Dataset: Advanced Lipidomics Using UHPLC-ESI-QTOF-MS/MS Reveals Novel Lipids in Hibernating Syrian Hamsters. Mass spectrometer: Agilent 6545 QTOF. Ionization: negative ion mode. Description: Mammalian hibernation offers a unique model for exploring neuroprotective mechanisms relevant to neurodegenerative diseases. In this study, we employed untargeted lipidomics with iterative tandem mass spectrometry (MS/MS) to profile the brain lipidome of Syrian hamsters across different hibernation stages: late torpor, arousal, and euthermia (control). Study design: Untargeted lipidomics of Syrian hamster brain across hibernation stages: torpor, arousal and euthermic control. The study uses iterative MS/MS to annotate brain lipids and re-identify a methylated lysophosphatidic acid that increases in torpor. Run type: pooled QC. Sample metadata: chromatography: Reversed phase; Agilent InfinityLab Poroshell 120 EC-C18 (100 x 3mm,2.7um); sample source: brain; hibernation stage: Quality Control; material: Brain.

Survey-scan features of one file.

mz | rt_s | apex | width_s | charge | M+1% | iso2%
773.514 | 410 | 8.5e2 | 5 | - | - | -
886.552 | 411 | 9.9e2 | 10 | - | - | -
169.982 | 411 | 8.0e2 | 5 | - | - | -
764.523 | 411 | 1.6e3 | 6 | 1 | 40 | -
832.560 | 412 | 3.6e3 | 7 | 1 | 53 | -
167.975 | 412 | 1.5e3 | 32 | - | - | -
885.548 | 412 | 1.8e3 | 10 | - | - | -
200.892 | 412 | 8.1e2 | 32 | - | - | -
780.524 | 413 | 1.3e3 | 9 | 1 | 40 | -
843.528 | 413 | 8.2e2 | 5 | - | - | -
685.480 | 413 | 2.2e3 | 6 | 1 | 52 | 16
777.525 | 414 | 1.0e3 | 8 | - | - | -
779.522 | 414 | 2.5e3 | 6 | - | - | -
102.974 | 414 | 9.7e2 | 34 | - | - | -
776.523 | 415 | 2.2e3 | 6 | - | - | -
999.539 | 415 | 1.4e3 | 9 | 1 | 56 | -
917.536 | 416 | 2.5e3 | 8 | 1 | 52 | -
850.569 | 416 | 9.2e2 | 12 | - | - | -
723.496 | 417 | 2.3e3 | 5 | 1 | 43 | -
858.576 | 418 | 2.1e3 | 8 | 1 | 68 | 24
991.552 | 418 | 1.7e3 | 6 | 1 | 62 | 23
160.934 | 419 | 8.5e2 | 31 | - | - | -
1073.554 | 419 | 8.7e2 | 7 | - | - | -
790.538 | 420 | 5.0e3 | 6 | 1 | 44 | 18
762.506 | 420 | 2.1e3 | 9 | 1 | 49 | -
158.938 | 420 | 1.0e3 | 59 | - | - | -
266.981 | 422 | 7.7e2 | 10 | - | - | -
711.496 | 423 | 8.6e2 | 7 | - | - | -
721.502 | 423 | 4.0e3 | 6 | 1 | 37 | -
809.510 | 424 | 3.5e3 | 6 | - | - | -
890.563 | 424 | 1.0e3 | 7 | - | - | -
544.449 | 425 | 1.5e3 | 5 | 1 | 42 | 42
508.472 | 425 | 1.2e3 | 7 | 1 | 39 | -
571.468 | 426 | 3.2e3 | 6 | 1 | 40 | -
942.005 | 426 | 1.0e3 | 170 | - | - | -
622.466 | 426 | 9.3e2 | 8 | 1 | 45 | -
943.550 | 427 | 1.0e3 | 7 | 1 | 51 | 30
814.558 | 427 | 9.7e2 | 6 | - | - | -
282.954 | 428 | 7.9e2 | 47 | - | - | -
808.512 | 428 | 7.5e2 | 6 | - | - | -
257.238 | 429 | 1.7e3 | 27 | - | - | -
213.058 | 429 | 1.2e3 | 8 | - | - | -
495.441 | 429 | 9.3e2 | 8 | - | - | -
653.498 | 429 | 8.6e2 | 11 | - | - | -
459.326 | 430 | 4.6e3 | 6 | - | - | -
399.269 | 430 | 2.2e3 | 57 | 1 | 20 | -
926.588 | 430 | 1.6e3 | 6 | 1 | 30 | -
1007.588 | 430 | 1.3e3 | 5 | 1 | 56 | -
699.487 | 430 | 1.1e3 | 6 | - | - | -
185.154 | 430 | 1.0e3 | 6 | - | - | -
396.316 | 430 | 8.7e2 | 6 | - | - | -
843.583 | 430 | 5.3e3 | 5 | 1 | 51 | 14
227.201 | 430 | 1.6e3 | 20 | - | - | -
171.102 | 430 | 1.5e3 | 44 | - | - | -
171.138 | 430 | 9.6e2 | 12 | - | - | -
1089.593 | 430 | 8.3e2 | 5 | 1 | 61 | -
519.280 | 430 | 8.0e2 | 4 | - | - | -
1213.560 | 431 | 1.5e3 | 5 | 1 | 54 | 29
1071.535 | 431 | 1.3e3 | 5 | 1 | 57 | 28
1075.544 | 431 | 1.1e3 | 5 | 1 | 46 | -
759.498 | 431 | 8.4e2 | 7 | - | - | -
1131.557 | 431 | 3.6e3 | 5 | 1 | 56 | 23
511.349 | 431 | 3.4e3 | 116 | - | - | -
925.586 | 431 | 2.5e3 | 6 | - | - | -
911.524 | 431 | 1.0e3 | 9 | 1 | 65 | -
970.523 | 431 | 7.7e2 | 9 | 1 | 75 | -
829.520 | 432 | 2.4e3 | 8 | - | - | -
993.542 | 432 | 1.6e3 | 4 | 1 | 62 | -
964.508 | 432 | 1.1e3 | 3 | 1 | 37 | -
294.179 | 433 | 1.0e3 | 17 | - | - | -
830.523 | 433 | 1.4e3 | 9 | 1 | 34 | -
943.511 | 433 | 1.0e3 | 5 | - | - | -
710.286 | 433 | 9.2e2 | 16 | - | - | -
847.442 | 434 | 9.5e2 | 6 | 1 | 81 | -
1671.064 | 434 | 8.3e2 | 10 | - | - | -
795.516 | 434 | 1.9e3 | 5 | 1 | 54 | -
884.591 | 434 | 1.9e3 | 5 | - | - | -
849.526 | 434 | 1.8e3 | 4 | 1 | 61 | -
879.495 | 434 | 1.2e3 | 11 | 1 | 46 | -
953.553 | 434 | 1.1e3 | 5 | 1 | 63 | -
913.543 | 434 | 1.0e3 | 4 | 1 | 66 | -
1634.071 | 434 | 9.6e2 | 3 | 1 | 90 | 54
126.058 | 434 | 7.8e2 | 12 | - | - | -
659.467 | 435 | 5.0e3 | 5 | 1 | 46 | 17
774.514 | 435 | 3.6e3 | 5 | - | - | -
932.550 | 435 | 3.2e3 | 4 | - | - | -
393.373 | 435 | 1.7e3 | 10 | 1 | 38 | -
985.473 | 435 | 1.4e3 | 4 | 1 | 58 | 29
872.483 | 435 | 1.4e3 | 10 | - | - | -
781.513 | 435 | 7.8e2 | 4 | - | - | -
236.096 | 435 | 7.7e2 | 4 | - | - | -
810.528 | 435 | 3.5e3 | 9 | 1 | 55 | -
735.496 | 435 | 1.1e3 | 7 | 1 | 54 | -
313.166 | 435 | 9.9e2 | 3 | - | - | -
955.490 | 435 | 9.6e2 | 13 | - | - | -
797.534 | 435 | 9.4e2 | 5 | - | - | -
1126.460 | 435 | 9.2e2 | 9 | 1 | 59 | -
976.467 | 435 | 8.1e2 | 12 | - | - | -
1496.040 | 435 | 7.6e2 | 3 | 1 | 103 | -
124.966 | 436 | 6.0e3 | 6 | - | - | -
818.533 | 436 | 5.4e3 | 4 | 1 | 55 | -
297.152 | 436 | 5.0e3 | 7 | 1 | 16 | -
498.358 | 436 | 5.0e3 | 6 | - | - | -
309.173 | 436 | 2.4e3 | 6 | 1 | 17 | -
863.570 | 436 | 1.9e3 | 5 | - | - | -
902.533 | 436 | 1.4e3 | 4 | 1 | 59 | -
337.204 | 436 | 1.2e3 | 5 | - | - | -
353.202 | 436 | 1.2e3 | 5 | - | - | -
1226.509 | 436 | 9.8e2 | 10 | - | - | -
383.174 | 436 | 9.2e2 | 11 | - | - | -
632.447 | 436 | 8.9e2 | 5 | 1 | 57 | -
381.233 | 436 | 8.3e2 | 6 | - | - | -
397.226 | 436 | 8.3e2 | 7 | - | - | -
1692.043 | 436 | 7.9e2 | 12 | - | - | -
1661.992 | 436 | 7.6e2 | 7 | - | - | -
1102.518 | 436 | 6.0e3 | 9 | 1 | 62 | 21
452.355 | 436 | 4.7e3 | 4 | - | - | -
743.502 | 436 | 3.2e3 | 6 | 1 | 69 | 23
116.928 | 436 | 2.7e3 | 198 | - | - | -
1185.525 | 436 | 1.7e3 | 9 | 1 | 41 | -
846.547 | 436 | 1.7e3 | 7 | 1 | 74 | 41
485.272 | 436 | 1.5e3 | 4 | 1 | 44 | -
172.998 | 436 | 1.4e3 | 8 | - | - | -
786.513 | 436 | 1.3e3 | 6 | - | - | -
537.344 | 436 | 1.2e3 | 6 | - | - | -
1266.523 | 436 | 1.2e3 | 10 | - | - | -
561.350 | 436 | 1.1e3 | 5 | 1 | 43 | -
489.375 | 436 | 1.1e3 | 6 | - | - | -
133.009 | 436 | 8.8e2 | 9 | - | - | -
1036.491 | 436 | 8.8e2 | 8 | 1 | 59 | -
928.551 | 436 | 7.8e2 | 8 | - | - | -
873.488 | 436 | 7.5e2 | 10 | - | - | -
319.231 | 437 | 4.4e3 | 9 | 1 | 20 | -
265.147 | 437 | 4.1e3 | 6 | 1 | 13 | -
580.395 | 437 | 3.8e3 | 15 | 1 | 49 | 16
946.501 | 437 | 1.9e3 | 10 | 1 | 53 | 23
1044.457 | 437 | 1.9e3 | 8 | 1 | 57 | -
419.301 | 437 | 1.5e3 | 11 | - | - | -
850.569 | 437 | 1.5e3 | 5 | 1 | 65 | -
711.496 | 437 | 1.4e3 | 6 | 1 | 57 | -
139.007 | 437 | 9.8e2 | 7 | - | - | -
120.924 | 437 | 9.2e2 | 9 | - | - | -
932.496 | 437 | 8.5e2 | 10 | - | - | -
509.354 | 437 | 7.9e2 | 13 | - | - | -
826.583 | 437 | 6.3e3 | 4 | 1 | 53 | 14
776.539 | 437 | 5.1e3 | 3 | 1 | 48 | 37
864.497 | 437 | 4.7e3 | 9 | 1 | 55 | 14
896.502 | 437 | 1.4e3 | 10 | 1 | 48 | -
786.570 | 437 | 1.4e3 | 5 | 1 | 74 | -
1670.061 | 437 | 1.0e3 | 7 | - | - | -
807.530 | 437 | 7.9e2 | 6 | - | - | -
803.562 | 438 | 5.3e3 | 4 | 1 | 64 | 27
151.995 | 438 | 4.6e3 | 7 | - | - | -
507.354 | 438 | 4.3e3 | 12 | - | - | -
119.924 | 438 | 3.5e3 | 8 | - | - | -
127.054 | 438 | 3.1e3 | 8 | - | - | -
911.564 | 438 | 3.1e3 | 6 | 1 | 55 | -
1184.520 | 438 | 2.7e3 | 9 | - | - | -
806.575 | 438 | 2.4e3 | 5 | 1 | 54 | -
497.359 | 438 | 1.9e3 | 14 | - | - | -
825.583 | 438 | 1.8e3 | 5 | - | - | -
954.488 | 438 | 1.8e3 | 13 | - | - | -
521.368 | 438 | 1.6e3 | 14 | 1 | 43 | -
482.324 | 438 | 1.2e3 | 12 | - | - | -
1208.464 | 438 | 9.3e2 | 9 | - | - | -
1693.046 | 438 | 8.6e2 | 11 | - | - | -
493.338 | 438 | 8.2e2 | 12 | - | - | -
740.567 | 438 | 3.8e3 | 6 | 1 | 58 | 22
568.263 | 439 | 1.2e3 | 11 | - | - | -
800.588 | 439 | 1.1e3 | 6 | - | - | -
1267.526 | 439 | 8.6e2 | 8 | - | - | -
1308.511 | 439 | 8.3e2 | 10 | - | - | -
914.468 | 439 | 8.1e2 | 21 | - | - | -
878.492 | 439 | 1.8e3 | 12 | - | - | -
508.356 | 439 | 1.8e3 | 11 | - | - | -
533.360 | 439 | 1.2e3 | 9 | - | - | -
1028.503 | 439 | 1.1e3 | 8 | - | - | -
628.284 | 439 | 9.0e2 | 14 | - | - | -
523.330 | 440 | 2.0e3 | 13 | 1 | 50 | 23
832.548 | 440 | 5.8e3 | 6 | 1 | 50 | -
496.362 | 440 | 1.1e3 | 14 | - | - | -
892.487 | 441 | 1.1e3 | 19 | 1 | 56 | -
960.494 | 441 | 1.1e3 | 15 | - | - | -
792.289 | 441 | 8.5e2 | 13 | - | - | -
784.571 | 441 | 1.4e3 | 8 | - | - | -
650.265 | 441 | 1.1e3 | 12 | - | - | -
732.268 | 441 | 1.1e3 | 12 | - | - | -
735.540 | 442 | 2.0e3 | 6 | 1 | 54 | -
942.523 | 442 | 1.1e3 | 13 | - | - | -
403.264 | 442 | 9.7e2 | 26 | - | - | -
965.512 | 442 | 8.5e2 | 10 | - | - | -
919.505 | 442 | 8.4e2 | 19 | - | - | -
620.504 | 443 | 3.7e3 | 6 | 1 | 34 | -
758.577 | 443 | 2.5e3 | 8 | 1 | 49 | -
453.393 | 443 | 1.2e3 | 29 | 1 | 37 | -
1046.511 | 443 | 7.9e2 | 15 | - | - | -
1662.069 | 443 | 7.5e2 | 8 | 1 | 107 | 61
758.534 | 443 | 7.4e2 | 15 | 1 | 58 | -
598.487 | 443 | 2.9e3 | 7 | 1 | 23 | -
922.522 | 443 | 1.4e3 | 16 | 1 | 56 | -
512.352 | 443 | 1.2e3 | 195 | - | - | -
734.533 | 443 | 9.9e2 | 7 | - | - | -
1028.580 | 444 | 4.7e3 | 7 | 1 | 61 | 22
648.481 | 444 | 3.4e3 | 7 | 1 | 39 | 10
1110.583 | 444 | 2.0e3 | 8 | 1 | 69 | 25
964.509 | 444 | 1.7e3 | 13 | - | - | -
570.464 | 444 | 2.4e3 | 8 | 1 | 58 | -
693.485 | 444 | 1.0e3 | 7 | - | - | -
840.531 | 444 | 9.7e2 | 10 | 1 | 54 | 47
467.410 | 445 | 2.1e3 | 36 | - | - | -
905.453 | 445 | 9.6e2 | 8 | 1 | 62 | -
941.489 | 445 | 8.0e2 | 14 | - | - | -
1192.585 | 445 | 7.5e2 | 11 | - | - | -
622.487 | 445 | 2.4e3 | 13 | 1 | 44 | -
411.277 | 445 | 9.5e2 | 39 | - | - | -
619.507 | 445 | 8.3e2 | 9 | - | - | -
511.349 | 446 | 3.6e3 | 257 | - | - | -
801.468 | 446 | 1.2e3 | 7 | 1 | 34 | -
855.535 | 446 | 1.0e3 | 8 | - | - | -
572.464 | 446 | 1.1e3 | 7 | 1 | 42 | -
110.007 | 447 | 1.3e3 | 45 | - | - | -
1572.896 | 448 | 8.6e2 | 6 | - | - | -
668.524 | 448 | 1.1e3 | 8 | 1 | 55 | -
860.543 | 449 | 1.6e3 | 9 | - | - | -
221.154 | 449 | 7.5e2 | 55 | - | - | -
869.599 | 449 | 2.3e3 | 7 | - | - | -
770.524 | 449 | 1.8e3 | 9 | 1 | 51 | -
951.602 | 449 | 1.0e3 | 7 | - | - | -
744.497 | 450 | 1.1e3 | 5 | 1 | 54 | -
1175.775 | 450 | 9.4e2 | 7 | 1 | 87 | -
1118.570 | 450 | 7.8e2 | 8 | - | - | -
831.436 | 450 | 1.1e3 | 5 | 1 | 42 | -
898.556 | 450 | 9.1e2 | 6 | - | - | -
1036.568 | 451 | 2.0e3 | 8 | 1 | 51 | 19
870.602 | 451 | 9.8e2 | 8 | - | - | -
821.531 | 451 | 7.8e2 | 7 | 1 | 49 | -
954.565 | 451 | 4.5e3 | 8 | 1 | 45 | 19
879.535 | 451 | 1.0e3 | 6 | - | - | -
727.452 | 451 | 9.9e2 | 8 | - | - | -
972.516 | 452 | 1.9e3 | 12 | - | - | -
720.548 | 452 | 8.1e2 | 8 | - | - | -
1054.519 | 452 | 8.0e2 | 11 | 1 | 66 | -
890.513 | 452 | 4.2e3 | 13 | - | - | -
894.540 | 452 | 1.2e3 | 8 | - | - | -
145.050 | 453 | 8.1e2 | 9 | - | - | -
719.543 | 453 | 1.5e3 | 10 | - | - | -
973.519 | 453 | 1.0e3 | 14 | - | - | -
794.534 | 454 | 2.6e3 | 7 | 1 | 56 | 20
891.516 | 454 | 1.9e3 | 11 | - | - | -
399.269 | 454 | 2.1e3 | 239 | - | - | -
183.102 | 454 | 1.5e3 | 101 | - | - | -
721.507 | 454 | 9.4e2 | 8 | - | - | -
719.501 | 455 | 5.9e3 | 7 | - | - | -
972.593 | 455 | 2.4e3 | 10 | 1 | 66 | 24
720.505 | 456 | 3.0e3 | 8 | - | - | -
501.415 | 456 | 2.8e3 | 6 | 1 | 33 | -
920.540 | 456 | 1.7e3 | 9 | 1 | 69 | -
1054.595 | 456 | 1.2e3 | 8 | - | - | -
908.468 | 456 | 8.9e2 | 9 | - | - | -
784.549 | 457 | 3.9e3 | 7 | 1 | 51 | -
1009.519 | 457 | 1.9e3 | 8 | 1 | 39 | -
866.492 | 457 | 1.2e3 | 8 | - | - | -
871.508 | 457 | 1.5e3 | 8 | 1 | 53 | -
884.502 | 457 | 1.2e3 | 7 | - | - | -
952.507 | 457 | 1.0e3 | 9 | 1 | 64 | -
966.506 | 457 | 9.4e2 | 8 | 1 | 54 | -
862.594 | 457 | 8.9e2 | 6 | 1 | 50 | -
313.237 | 457 | 7.4e2 | 31 | - | - | -
847.492 | 458 | 1.9e3 | 7 | 1 | 57 | -
860.485 | 458 | 1.4e3 | 7 | - | - | -
556.262 | 458 | 1.0e3 | 7 | - | - | -
1090.519 | 458 | 1.7e3 | 8 | 1 | 67 | 23
1526.020 | 458 | 1.6e3 | 5 | 1 | 80 | 47
1548.004 | 458 | 1.2e3 | 6 | 1 | 112 | 57
820.466 | 458 | 1.0e3 | 9 | 1 | 71 | 55
616.283 | 458 | 9.8e2 | 7 | - | - | -
638.265 | 459 | 1.5e3 | 8 | - | - | -
942.505 | 459 | 1.0e3 | 7 | - | - | -
698.286 | 459 | 1.0e3 | 9 | - | - | -
823.548 | 459 | 1.0e3 | 7 | 1 | 51 | -
869.507 | 459 | 7.5e2 | 10 | - | - | -
1008.515 | 459 | 3.2e3 | 8 | - | - | -
570.510 | 459 | 9.1e2 | 5 | - | - | -
882.459 | 460 | 7.5e2 | 15 | - | - | -
811.531 | 461 | 5.6e3 | 18 | 1 | 40 | 11
626.535 | 462 | 2.0e3 | 7 | 1 | 35 | -
914.512 | 462 | 1.5e3 | 18 | - | - | -
1544.068 | 462 | 8.3e2 | 7 | - | - | -
832.510 | 462 | 3.3e3 | 18 | 1 | 47 | -
932.573 | 462 | 1.1e3 | 8 | 1 | 57 | -
287.993 | 462 | 9.4e2 | 12 | - | - | -
810.586 | 463 | 1.8e3 | 6 | 1 | 62 | -
760.545 | 463 | 1.6e3 | 4 | - | - | -
777.468 | 463 | 1.3e3 | 7 | - | - | -
784.593 | 464 | 4.0e3 | 8 | 1 | 48 | 20
1086.583 | 464 | 2.7e3 | 8 | 1 | 58 | -
866.572 | 464 | 2.5e3 | 8 | - | - | -
689.495 | 464 | 2.0e3 | 7 | 1 | 30 | -
881.452 | 464 | 1.3e3 | 7 | - | - | -
724.571 | 464 | 1.3e3 | 7 | - | - | -
770.504 | 464 | 9.1e2 | 12 | 1 | 46 | -
1168.586 | 464 | 1.1e3 | 9 | 1 | 64 | -
111.004 | 465 | 2.8e3 | 86 | - | - | -
944.559 | 465 | 1.4e3 | 9 | 1 | 50 | -
661.480 | 466 | 4.2e3 | 7 | 1 | 41 | -
620.525 | 466 | 4.5e3 | 10 | 1 | 52 | 12
471.334 | 466 | 1.6e3 | 240 | - | - | -
737.512 | 466 | 1.5e3 | 8 | - | - | -
421.297 | 466 | 1.1e3 | 56 | 1 | 45 | -
915.516 | 466 | 8.4e2 | 16 | - | - | -
509.456 | 467 | 9.3e2 | 38 | - | - | -
393.317 | 467 | 8.3e2 | 41 | - | - | -
746.512 | 467 | 3.2e3 | 8 | 1 | 54 | 15
828.514 | 468 | 9.3e2 | 9 | - | - | -
953.532 | 468 | 2.5e3 | 9 | - | - | -
1034.531 | 468 | 1.7e3 | 9 | 1 | 69 | -
958.588 | 468 | 1.5e3 | 7 | 1 | 59 | -
764.599 | 468 | 7.4e2 | 9 | - | - | -
896.520 | 469 | 1.4e3 | 9 | - | - | -
614.535 | 469 | 1.4e3 | 7 | 1 | 36 | -
719.546 | 469 | 8.8e2 | 6 | 1 | 70 | -
1116.534 | 469 | 8.6e2 | 8 | 1 | 69 | -
910.517 | 469 | 7.6e2 | 9 | - | - | -
952.528 | 470 | 4.2e3 | 9 | - | - | -
241.216 | 470 | 2.5e3 | 52 | - | - | -
873.503 | 470 | 1.1e3 | 9 | 1 | 59 | -
892.507 | 470 | 7.8e2 | 9 | - | - | -
311.295 | 470 | 2.6e3 | 119 | - | - | -
339.325 | 470 | 1.6e3 | 108 | - | - | -
225.160 | 471 | 3.9e3 | 236 | - | - | -
763.596 | 471 | 1.3e3 | 7 | - | - | -
185.081 | 471 | 9.4e2 | 10 | - | - | -
887.564 | 472 | 1.8e3 | 8 | 1 | 65 | 22
176.948 | 472 | 8.9e2 | 11 | - | - | -
232.170 | 473 | 8.1e2 | 18 | - | - | -
911.566 | 474 | 7.9e2 | 7 | 1 | 61 | -
1030.595 | 474 | 1.9e3 | 10 | - | - | -
582.509 | 475 | 2.3e3 | 7 | 1 | 39 | -
733.517 | 475 | 1.1e3 | 6 | 1 | 57 | -
948.593 | 476 | 4.2e3 | 10 | 1 | 60 | 20
982.585 | 476 | 8.5e2 | 10 | - | - | -
1112.598 | 476 | 7.8e2 | 12 | 1 | 78 | -
857.453 | 476 | 7.6e2 | 14 | 1 | 87 | -
814.538 | 476 | 1.7e3 | 8 | 1 | 52 | -
1062.583 | 476 | 1.5e3 | 11 | 1 | 66 | -
1031.599 | 476 | 1.3e3 | 9 | - | - | -
802.538 | 477 | 1.1e3 | 7 | 1 | 58 | -
556.262 | 477 | 7.8e2 | 10 | - | - | -
836.484 | 477 | 9.3e2 | 10 | - | - | -
715.510 | 478 | 3.6e3 | 9 | - | - | -
984.516 | 478 | 2.9e3 | 9 | 1 | 61 | 22
981.583 | 478 | 2.0e3 | 12 | - | - | -
616.283 | 478 | 7.4e2 | 10 | - | - | -
792.552 | 478 | 1.9e3 | 8 | 1 | 45 | -
1066.518 | 478 | 1.7e3 | 9 | 1 | 51 | -
878.511 | 478 | 1.0e3 | 9 | 1 | 44 | -
846.505 | 479 | 2.1e3 | 8 | 1 | 51 | 23
769.499 | 479 | 1.4e3 | 8 | - | - | -
822.512 | 479 | 2.6e3 | 9 | - | - | -
638.265 | 479 | 1.3e3 | 8 | 1 | 46 | -
716.513 | 479 | 9.6e2 | 9 | - | - | -
904.518 | 480 | 1.4e3 | 8 | - | - | -
823.492 | 480 | 1.2e3 | 9 | - | - | -
780.555 | 480 | 8.8e2 | 8 | - | - | -
804.553 | 480 | 1.7e3 | 9 | - | - | -
796.467 | 480 | 8.1e2 | 8 | 1 | 61 | 52
807.553 | 481 | 1.3e3 | 8 | 1 | 52 | -
760.593 | 482 | 9.5e2 | 8 | - | - | -
325.310 | 482 | 9.0e2 | 15 | - | - | -
805.556 | 482 | 8.3e2 | 11 | - | - | -
285.181 | 482 | 2.5e3 | 237 | - | - | -
775.598 | 482 | 1.7e3 | 8 | 1 | 48 | -
519.283 | 483 | 1.3e3 | 64 | - | - | -
916.579 | 485 | 1.2e3 | 7 | - | - | -
482.298 | 486 | 9.6e2 | 66 | - | - | -
702.543 | 486 | 9.0e2 | 8 | - | - | -
778.559 | 487 | 3.8e3 | 8 | 1 | 50 | -
101.966 | 487 | 1.8e3 | 79 | - | - | -
984.604 | 488 | 1.0e3 | 8 | 1 | 48 | -
942.587 | 488 | 9.0e2 | 8 | 1 | 56 | -
382.376 | 489 | 2.3e3 | 33 | - | - | -
905.607 | 489 | 8.6e2 | 7 | - | - | -
1093.536 | 490 | 1.1e3 | 10 | - | - | -
954.523 | 490 | 9.9e2 | 9 | 1 | 51 | -
819.573 | 490 | 1.7e3 | 8 | 1 | 40 | -
814.540 | 490 | 9.6e2 | 13 | 1 | 49 | -
872.520 | 491 | 2.3e3 | 9 | 1 | 47 | -
849.507 | 491 | 1.7e3 | 8 | 1 | 32 | -
924.592 | 491 | 1.3e3 | 12 | 1 | 63 | -
582.278 | 491 | 1.3e3 | 7 | - | - | -
443.259 | 491 | 1.0e3 | 62 | - | - | -
724.302 | 491 | 8.2e2 | 11 | - | - | -
642.298 | 491 | 8.0e2 | 13 | - | - | -
842.590 | 491 | 4.6e3 | 11 | 1 | 61 | 18
796.512 | 491 | 1.4e3 | 14 | - | - | -
822.491 | 491 | 1.2e3 | 11 | - | - | -
886.519 | 491 | 9.0e2 | 8 | 1 | 52 | -
160.934 | 491 | 8.1e2 | 5 | - | - | -
910.482 | 491 | 7.5e2 | 10 | 1 | 68 | -
1010.531 | 492 | 2.8e3 | 11 | 1 | 73 | -
